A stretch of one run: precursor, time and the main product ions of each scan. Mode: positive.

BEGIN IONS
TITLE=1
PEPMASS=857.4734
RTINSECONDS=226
857.474 100
855.443 6
771.863 4
763.596 4
739.290 5
736.974 4
701.932 6
651.614 4
630.167 5
605.205 4
589.421 5
582.067 5
544.470 5
529.529 4
526.079 4
513.491 4
481.097 4
474.914 4
358.190 5
318.971 5
317.089 6
291.952 5
END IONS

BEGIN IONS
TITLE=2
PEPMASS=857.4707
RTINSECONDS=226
857.473 100
751.081 4
740.929 4
689.283 3
669.346 3
598.433 3
589.162 3
568.614 3
563.797 4
523.087 3
499.905 4
465.013 3
453.169 3
436.703 4
409.088 3
353.194 3
275.128 3
232.139 4
232.072 3
232.020 3
195.039 4
176.084 3
END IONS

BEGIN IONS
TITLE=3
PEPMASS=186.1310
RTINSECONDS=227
186.129 14
181.956 9
181.124 50
180.119 9
172.969 13
165.018 6
164.115 5
163.115 100
162.006 7
161.013 5
146.107 9
146.022 8
142.103 7
135.075 6
132.956 8
127.097 6
121.059 7
121.039 12
88.970 7
84.962 10
75.027 18
END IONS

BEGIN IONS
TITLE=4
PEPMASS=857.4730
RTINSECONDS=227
857.476 100
843.121 4
789.870 6
732.753 5
673.392 5
641.999 5
622.009 5
546.517 4
544.452 5
529.392 6
529.161 4
528.730 6
517.861 5
507.059 6
503.303 4
474.285 4
395.025 4
378.115 5
349.194 6
333.166 4
293.071 4
216.129 8
END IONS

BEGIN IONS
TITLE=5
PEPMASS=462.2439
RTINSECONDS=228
462.245 100
460.257 12
459.738 18
459.250 12
459.202 9
442.744 6
442.251 10
416.114 6
414.130 6
343.671 6
303.185 6
299.185 9
262.117 6
237.105 7
237.079 6
221.139 6
219.029 6
213.125 8
177.006 7
173.080 6
167.062 8
121.082 6
END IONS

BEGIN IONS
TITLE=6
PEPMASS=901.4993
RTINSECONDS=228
901.501 100
899.037 8
897.543 9
876.269 6
833.024 10
796.527 7
760.996 6
688.999 6
688.507 6
645.468 8
617.443 8
613.248 6
593.997 6
577.417 6
557.178 6
479.094 6
456.075 6
435.250 5
363.070 9
301.134 8
301.072 5
198.147 5
END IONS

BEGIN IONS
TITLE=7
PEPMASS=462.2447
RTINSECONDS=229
462.243 100
460.311 4
460.275 10
460.230 7
459.730 6
459.257 6
443.022 4
442.764 6
442.245 4
421.788 4
420.733 4
402.938 4
303.159 5
287.074 4
259.155 5
233.069 8
219.112 5
215.134 6
212.049 5
189.112 6
155.102 4
144.078 5
END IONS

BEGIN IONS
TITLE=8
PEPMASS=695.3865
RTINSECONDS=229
695.379 100
691.871 6
687.976 6
611.648 5
569.657 5
554.615 8
552.995 10
538.982 6
503.044 5
481.516 7
465.171 7
448.217 5
415.666 5
383.071 5
338.055 7
305.140 6
299.026 6
295.085 5
274.140 5
238.059 6
219.073 7
204.149 6
END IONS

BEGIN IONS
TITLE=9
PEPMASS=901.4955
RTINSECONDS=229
901.501 100
898.544 9
880.518 7
880.203 6
815.051 6
714.378 8
697.639 8
626.396 10
621.470 7
614.159 6
604.946 8
513.225 6
497.098 8
493.266 9
479.469 10
475.191 7
440.041 6
410.023 9
375.925 8
331.111 10
210.146 6
197.043 9
END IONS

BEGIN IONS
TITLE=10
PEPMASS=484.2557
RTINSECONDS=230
484.257 100
482.348 6
482.247 7
481.760 11
481.483 8
481.242 30
481.197 7
469.838 6
464.264 12
451.749 7
419.193 7
408.063 7
396.200 8
376.244 9
363.176 6
303.123 7
295.970 6
290.029 8
232.128 7
215.132 12
192.117 7
121.101 7
END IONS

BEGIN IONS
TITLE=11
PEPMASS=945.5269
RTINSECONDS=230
945.529 100
941.333 8
911.286 9
770.878 9
740.177 14
692.973 12
670.015 13
643.133 12
605.181 9
581.975 11
570.665 8
540.607 9
533.278 9
519.158 9
472.994 16
376.008 11
365.160 8
335.148 8
325.212 8
279.113 9
226.097 14
136.053 10
END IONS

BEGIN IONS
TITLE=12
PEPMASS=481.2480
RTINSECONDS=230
481.248 99
464.770 44
464.258 74
437.189 37
415.036 49
405.044 41
368.919 41
346.197 38
318.016 38
312.050 36
302.065 37
287.028 45
228.105 52
215.126 100
203.126 41
183.917 45
164.114 37
139.052 40
124.987 51
111.131 37
109.092 55
99.986 41
END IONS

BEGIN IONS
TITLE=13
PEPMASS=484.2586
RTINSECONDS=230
484.255 100
481.753 5
481.246 10
475.277 8
464.754 5
464.254 12
435.026 4
397.184 4
391.235 4
373.071 4
352.696 4
317.161 4
251.080 4
235.119 4
215.116 6
189.054 5
145.087 4
144.074 4
133.084 7
129.052 4
121.075 4
89.060 6
END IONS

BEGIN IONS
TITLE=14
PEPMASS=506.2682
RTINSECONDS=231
506.266 100
504.290 11
502.936 8
497.757 8
487.270 9
486.290 13
458.072 8
423.351 8
420.225 7
332.185 7
321.210 7
303.172 8
269.151 13
269.013 8
245.941 9
237.083 7
227.132 7
209.126 7
199.065 9
196.093 7
165.071 7
98.035 7
END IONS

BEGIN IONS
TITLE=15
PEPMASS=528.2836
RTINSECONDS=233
528.283 100
526.780 8
525.775 16
525.319 6
525.276 23
508.788 10
508.280 11
508.241 6
458.909 5
445.920 5
421.123 9
415.100 5
324.955 5
321.662 5
268.793 7
235.918 5
216.131 6
215.124 19
213.165 7
183.115 7
133.089 7
97.099 6
END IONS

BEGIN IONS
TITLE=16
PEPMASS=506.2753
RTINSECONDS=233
506.270 100
503.260 36
497.804 12
486.783 9
430.445 8
423.975 9
377.066 9
365.990 8
347.215 9
292.921 9
274.934 8
259.155 8
221.138 9
216.134 14
215.127 25
177.112 10
134.087 9
133.083 16
122.077 9
99.050 8
89.058 8
87.048 11
END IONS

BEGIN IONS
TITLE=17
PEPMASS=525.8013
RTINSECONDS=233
523.303 39
515.271 38
507.213 32
485.197 32
467.213 32
426.245 32
420.235 43
382.958 31
378.943 43
365.151 31
355.105 53
347.210 31
347.138 45
319.016 36
274.992 31
259.152 31
235.074 36
219.122 31
216.132 68
215.126 100
201.999 36
133.086 43
END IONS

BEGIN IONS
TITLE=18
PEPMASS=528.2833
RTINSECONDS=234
528.282 100
526.255 4
525.773 14
525.569 4
525.259 7
508.786 5
508.299 6
508.254 5
474.577 4
458.263 6
453.238 4
393.208 4
303.177 5
277.101 6
240.158 4
234.974 4
216.138 6
215.131 10
133.088 13
121.073 4
97.103 6
89.059 9
END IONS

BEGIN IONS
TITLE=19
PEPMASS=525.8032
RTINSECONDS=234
517.323 38
509.783 28
502.924 29
483.049 30
455.764 25
453.067 29
444.111 34
435.245 29
421.221 23
408.446 32
313.882 29
291.736 32
243.022 26
229.142 30
225.156 27
215.130 100
191.055 26
187.124 30
145.088 34
142.986 28
121.078 23
112.064 23
END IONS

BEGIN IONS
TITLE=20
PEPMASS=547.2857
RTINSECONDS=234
547.286 100
531.307 26
530.303 22
461.286 26
449.876 27
442.756 32
432.950 39
429.050 24
420.227 24
345.213 22
335.154 26
332.146 28
326.045 22
301.964 33
292.975 24
244.915 27
197.042 38
175.093 29
133.082 35
123.117 26
115.055 27
99.045 22
END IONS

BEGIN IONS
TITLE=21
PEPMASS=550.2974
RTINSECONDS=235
550.296 100
548.087 5
547.804 3
547.297 22
534.222 3
495.295 3
464.767 3
464.259 3
441.041 3
433.235 3
420.052 3
401.123 3
373.205 3
359.132 4
334.138 5
246.079 3
238.116 3
237.091 4
215.142 4
215.124 5
215.041 3
166.104 3
END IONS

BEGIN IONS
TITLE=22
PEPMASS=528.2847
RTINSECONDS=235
528.286 100
526.783 11
525.772 14
525.594 7
525.277 17
498.890 7
475.239 7
460.101 7
432.261 7
431.754 7
429.211 7
425.886 7
347.203 7
254.179 7
233.062 7
215.129 39
214.987 9
214.122 9
121.094 7
121.075 13
99.079 8
89.061 10
END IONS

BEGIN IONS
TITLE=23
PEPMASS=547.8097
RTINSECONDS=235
547.806 100
530.298 87
509.302 39
502.879 41
494.272 33
491.120 34
487.530 35
475.284 39
464.260 35
374.677 32
374.209 49
307.063 39
237.101 32
235.067 39
234.110 50
214.045 37
184.072 55
171.069 54
133.084 48
121.075 33
102.085 34
89.060 37
END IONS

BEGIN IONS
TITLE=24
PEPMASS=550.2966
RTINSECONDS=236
550.296 100
548.318 7
547.780 21
547.312 12
547.282 10
517.483 5
493.997 6
482.528 6
427.253 5
415.264 6
375.169 6
369.022 5
338.202 5
333.135 6
303.182 9
216.131 8
215.144 5
215.121 13
211.087 7
196.121 5
153.107 7
133.084 16
END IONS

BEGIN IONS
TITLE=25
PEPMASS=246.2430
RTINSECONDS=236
246.246 100
234.085 7
229.228 4
228.229 5
226.124 7
223.121 5
184.963 4
182.017 4
172.032 4
155.036 4
154.071 5
132.067 4
130.998 7
127.035 6
89.074 7
88.076 11
END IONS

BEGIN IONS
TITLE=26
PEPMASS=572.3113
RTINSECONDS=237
572.311 100
570.683 4
570.297 4
570.193 4
569.800 10
569.300 17
552.806 9
538.294 4
476.787 4
441.030 5
408.073 4
393.211 4
338.420 4
285.124 4
263.082 5
251.075 4
216.137 3
215.121 5
185.117 3
173.129 4
89.058 7
83.090 4
END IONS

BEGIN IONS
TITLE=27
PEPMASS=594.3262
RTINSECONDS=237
594.323 100
592.352 12
591.810 14
591.318 16
591.072 6
503.577 6
482.260 7
481.107 6
479.215 7
478.119 5
476.934 6
472.678 6
439.491 7
435.255 6
414.259 5
325.207 5
323.049 7
259.158 7
256.018 7
215.106 8
177.111 6
133.087 9
END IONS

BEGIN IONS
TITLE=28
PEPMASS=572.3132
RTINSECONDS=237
572.308 100
570.346 16
569.816 15
569.305 23
552.802 10
451.208 10
440.187 9
416.951 9
385.186 16
362.722 15
357.017 10
321.183 10
311.003 11
275.144 9
255.095 10
224.909 9
215.127 31
191.076 10
189.035 9
189.009 9
134.082 15
121.075 10
END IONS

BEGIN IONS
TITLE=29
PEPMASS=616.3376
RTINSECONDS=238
616.337 100
613.755 13
613.333 13
549.040 13
540.012 30
477.986 20
393.961 30
351.963 23
329.960 11
290.930 31
289.938 20
269.033 11
267.944 14
259.155 14
254.929 17
248.918 11
247.931 17
245.940 19
233.913 12
228.909 11
212.915 16
133.086 18
END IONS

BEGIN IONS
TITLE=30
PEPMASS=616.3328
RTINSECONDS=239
616.335 100
614.356 16
613.324 20
596.353 9
540.002 14
475.999 13
457.982 11
413.966 9
411.981 11
351.962 12
317.202 9
311.948 12
290.929 10
287.942 13
274.944 8
247.930 10
246.916 12
245.936 17
243.941 10
233.108 9
215.126 16
89.060 10
END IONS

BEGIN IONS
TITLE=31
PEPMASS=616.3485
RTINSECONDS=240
613.853 52
613.333 43
558.004 51
539.999 92
477.993 51
455.983 63
351.962 69
349.965 89
331.953 48
329.963 77
311.950 51
289.945 87
288.932 55
269.924 39
267.943 87
246.923 41
245.939 100
243.944 91
228.923 61
184.969 42
133.088 52
102.065 38
END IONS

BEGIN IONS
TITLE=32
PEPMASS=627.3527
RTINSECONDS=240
625.314 15
624.319 11
624.256 9
624.033 100
623.820 12
574.310 11
556.921 9
548.680 11
502.281 9
470.240 12
464.994 9
415.974 9
384.071 11
332.958 12
309.959 10
299.042 11
267.941 15
216.141 10
215.999 10
215.134 20
184.073 16
123.082 9
END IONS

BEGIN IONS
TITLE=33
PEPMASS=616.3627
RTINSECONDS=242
614.299 37
558.009 62
477.983 36
475.983 61
413.972 35
395.962 42
394.046 36
393.975 70
334.068 35
287.946 53
269.935 39
265.941 40
263.949 43
248.921 53
247.921 67
245.927 38
242.928 64
241.942 36
227.930 34
215.130 100
212.919 65
195.007 40
END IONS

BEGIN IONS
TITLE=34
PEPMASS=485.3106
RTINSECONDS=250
485.308 100
482.242 7
477.762 6
465.124 7
438.973 8
438.155 6
437.999 6
419.220 7
400.958 7
398.136 7
393.967 5
384.034 10
363.067 6
314.171 7
265.166 6
246.021 5
245.125 7
217.119 7
200.941 7
199.125 8
125.994 6
101.061 5
END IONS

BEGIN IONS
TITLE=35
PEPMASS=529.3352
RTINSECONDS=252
529.331 100
526.311 9
524.116 8
521.287 14
494.170 8
493.172 11
485.030 8
471.191 25
441.128 11
425.215 8
382.138 9
378.169 8
373.218 8
268.958 9
246.993 9
231.958 11
227.086 9
172.041 8
171.116 8
124.990 9
101.059 8
87.046 8
END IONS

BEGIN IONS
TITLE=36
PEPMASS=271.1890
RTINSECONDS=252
271.186 100
267.074 4
236.094 6
236.045 7
217.097 6
216.116 5
190.126 5
181.041 6
180.056 7
159.065 6
113.100 12
77.017 5
END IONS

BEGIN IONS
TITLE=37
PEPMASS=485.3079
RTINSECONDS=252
485.307 100
483.251 13
473.811 10
469.223 8
432.496 11
407.120 10
404.041 9
385.039 9
369.232 7
354.922 9
301.052 7
284.956 7
247.986 11
227.061 9
214.053 11
209.113 7
177.084 10
173.133 13
153.129 7
128.985 9
123.081 9
123.034 8
END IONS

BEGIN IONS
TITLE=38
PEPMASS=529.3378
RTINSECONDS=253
529.336 100
527.805 7
527.327 8
527.270 10
526.410 4
495.516 4
484.132 8
472.200 5
431.954 4
429.251 5
396.986 5
379.453 6
361.045 6
358.970 4
341.211 5
323.187 4
271.050 4
263.968 5
239.154 5
198.064 4
188.106 4
125.091 4
END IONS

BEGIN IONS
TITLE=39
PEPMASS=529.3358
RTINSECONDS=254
529.335 100
527.281 19
526.769 10
526.325 7
465.267 7
453.151 7
450.795 14
385.289 10
382.662 9
372.187 7
343.901 7
334.040 10
312.097 8
289.950 7
282.986 8
275.103 11
271.080 9
269.183 7
263.084 15
236.146 10
140.076 9
139.076 7
END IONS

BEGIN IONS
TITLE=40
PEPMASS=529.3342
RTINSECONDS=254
529.339 100
527.307 16
527.230 8
526.288 9
513.333 6
478.377 8
471.025 7
466.980 8
460.476 8
452.211 12
423.199 6
415.174 6
320.914 8
319.955 7
279.145 6
260.977 6
243.117 6
223.129 7
199.132 5
143.037 7
142.074 6
89.062 6
END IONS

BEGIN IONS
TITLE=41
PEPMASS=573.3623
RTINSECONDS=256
573.360 100
571.341 9
571.306 5
545.676 4
537.231 3
529.049 4
510.071 4
498.580 3
480.680 5
470.931 4
470.566 4
460.934 4
459.048 4
446.983 3
435.748 3
342.152 6
330.163 3
323.065 4
297.037 3
295.938 4
232.124 4
169.121 5
END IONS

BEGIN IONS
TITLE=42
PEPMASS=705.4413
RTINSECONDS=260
705.438 100
669.359 11
665.032 9
645.023 9
644.017 43
623.315 10
592.175 9
589.099 10
585.058 10
572.666 9
568.089 12
529.055 12
517.944 9
477.306 10
462.312 14
416.953 9
401.937 9
198.117 9
189.040 19
125.085 9
109.000 9
80.057 13
END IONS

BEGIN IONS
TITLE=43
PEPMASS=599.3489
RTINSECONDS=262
599.348 100
597.328 15
596.845 19
596.334 11
592.534 9
553.037 10
550.099 12
534.012 7
509.299 9
508.785 10
507.543 8
473.001 10
411.416 11
411.140 10
398.226 8
397.226 7
340.244 9
324.989 7
278.929 9
266.117 8
227.131 7
188.107 9
END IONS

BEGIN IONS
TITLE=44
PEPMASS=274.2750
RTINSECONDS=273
274.276 100
256.263 10
235.022 6
234.945 4
234.026 5
233.981 5
229.994 5
223.046 4
222.115 5
221.085 6
220.091 4
214.931 6
211.205 8
210.076 5
206.967 4
190.094 6
180.932 5
179.030 6
170.987 4
157.991 5
151.006 8
85.104 6
END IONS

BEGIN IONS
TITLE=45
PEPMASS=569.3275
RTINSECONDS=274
567.805 80
566.285 70
549.981 70
546.285 65
536.238 61
510.967 78
480.979 70
423.442 70
414.418 70
409.051 74
347.225 78
303.180 76
301.036 98
291.010 67
288.907 63
266.896 65
219.136 61
215.135 76
212.932 59
189.114 61
153.089 100
118.088 59
END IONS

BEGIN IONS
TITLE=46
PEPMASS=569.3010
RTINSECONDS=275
569.301 100
567.338 7
543.164 7
452.010 11
450.224 9
440.887 14
440.239 10
373.019 8
348.202 9
324.213 11
307.101 8
295.175 9
292.915 9
205.124 7
204.942 9
199.153 10
199.132 12
189.115 7
178.128 9
175.963 9
171.996 9
145.088 8
END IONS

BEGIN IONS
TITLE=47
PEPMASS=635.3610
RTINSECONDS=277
633.367 100
632.860 48
632.454 53
615.366 50
608.989 53
556.304 50
554.569 53
541.339 55
535.116 67
475.984 48
467.539 48
435.254 77
425.180 48
418.218 67
367.200 52
333.205 48
304.166 48
272.138 52
235.012 48
227.132 48
215.129 88
175.082 60
END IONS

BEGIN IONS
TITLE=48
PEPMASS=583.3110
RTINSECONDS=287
583.313 100
581.267 8
580.314 7
541.242 8
527.352 9
478.587 8
455.272 10
425.256 7
421.230 7
352.926 7
350.997 8
341.168 7
324.196 8
301.192 7
293.011 9
254.984 10
253.969 9
227.114 8
195.056 9
183.949 8
179.070 7
125.097 8
END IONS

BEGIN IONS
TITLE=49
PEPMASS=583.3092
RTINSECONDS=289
583.313 100
581.339 15
580.828 11
557.165 8
548.371 10
513.074 9
505.527 8
503.030 11
484.793 9
446.958 10
423.197 11
410.158 9
395.201 9
385.139 9
351.042 9
341.125 9
314.126 10
200.138 10
185.028 9
176.077 10
97.068 10
83.049 9
END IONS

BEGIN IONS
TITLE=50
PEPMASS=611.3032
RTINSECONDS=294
611.307 100
609.326 11
609.273 8
596.316 7
589.811 7
583.841 8
539.555 8
496.525 7
490.672 7
404.174 7
383.142 7
369.404 7
327.198 8
316.031 7
266.116 9
255.031 7
228.984 9
199.139 14
198.085 7
158.074 9
133.063 7
124.038 7
END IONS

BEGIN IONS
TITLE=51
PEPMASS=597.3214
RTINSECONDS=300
597.323 100
595.328 6
593.961 10
564.995 8
507.415 8
479.716 6
437.188 36
409.210 14
400.110 7
393.213 6
388.741 7
385.235 7
357.246 6
327.166 6
311.174 8
297.096 7
287.152 6
285.161 6
281.207 9
254.971 6
233.933 8
127.106 8
END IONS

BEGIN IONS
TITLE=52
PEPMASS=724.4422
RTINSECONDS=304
721.432 18
721.388 8
678.989 9
649.041 8
586.311 8
528.132 10
473.117 11
465.072 9
442.207 8
440.209 9
438.250 10
438.200 34
437.195 100
375.090 9
333.946 10
285.152 8
278.095 8
261.959 9
199.065 10
145.105 8
125.093 10
112.923 8
END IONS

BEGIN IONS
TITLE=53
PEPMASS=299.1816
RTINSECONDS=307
299.185 100
282.210 7
279.235 16
279.200 8
266.996 11
264.226 10
260.156 7
247.123 7
240.925 8
238.953 7
237.179 8
236.156 8
219.131 9
205.155 8
166.021 9
159.032 8
157.099 10
149.126 6
140.142 8
111.077 7
99.989 6
94.982 7
END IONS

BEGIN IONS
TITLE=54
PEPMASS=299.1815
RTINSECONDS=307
299.183 100
297.250 8
294.963 5
279.229 5
271.118 7
265.148 14
263.235 7
257.244 8
247.083 5
239.150 8
235.174 9
221.037 11
218.120 7
217.166 6
213.091 7
204.065 9
177.122 7
175.115 7
174.902 5
149.092 7
125.096 9
END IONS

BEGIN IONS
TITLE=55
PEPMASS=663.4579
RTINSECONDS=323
661.442 12
661.364 9
660.426 8
642.576 8
619.332 8
619.011 8
598.230 9
577.784 8
567.977 8
513.523 8
486.176 10
411.225 12
394.071 9
344.222 18
343.223 100
332.224 8
180.087 8
177.022 9
171.136 10
165.125 8
142.081 21
139.069 9
END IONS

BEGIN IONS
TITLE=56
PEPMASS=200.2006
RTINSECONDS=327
200.203 100
191.109 11
184.139 7
184.043 8
176.966 11
153.965 8
135.966 5
122.953 13
102.056 6
END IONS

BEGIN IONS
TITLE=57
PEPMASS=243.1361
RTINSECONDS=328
243.135 100
231.146 6
215.962 11
201.956 7
199.151 7
199.098 12
END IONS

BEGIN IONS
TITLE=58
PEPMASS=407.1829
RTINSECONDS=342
407.185 100
405.179 11
403.160 8
401.236 10
400.231 13
395.466 8
386.055 10
385.116 8
379.102 9
318.893 11
311.182 8
295.164 10
277.012 8
273.982 7
263.967 8
227.019 7
223.120 10
213.019 7
208.169 7
173.997 12
146.104 9
89.058 10
END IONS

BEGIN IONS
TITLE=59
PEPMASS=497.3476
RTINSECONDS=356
497.344 100
495.165 8
494.298 7
471.195 7
454.237 7
448.241 9
433.196 10
415.181 7
414.116 11
402.012 7
397.172 12
375.199 6
341.057 6
338.236 6
325.973 7
303.173 9
293.204 7
277.009 6
236.048 8
196.115 6
129.092 9
95.085 18
END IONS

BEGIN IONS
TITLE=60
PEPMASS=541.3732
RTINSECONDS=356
541.370 100
538.695 11
538.325 14
534.823 10
529.007 9
527.322 11
523.265 8
498.486 9
488.009 12
483.298 10
481.210 9
446.661 10
423.128 10
336.689 13
329.010 11
309.268 9
251.185 10
225.074 8
133.087 9
101.092 9
91.075 8
86.034 9
END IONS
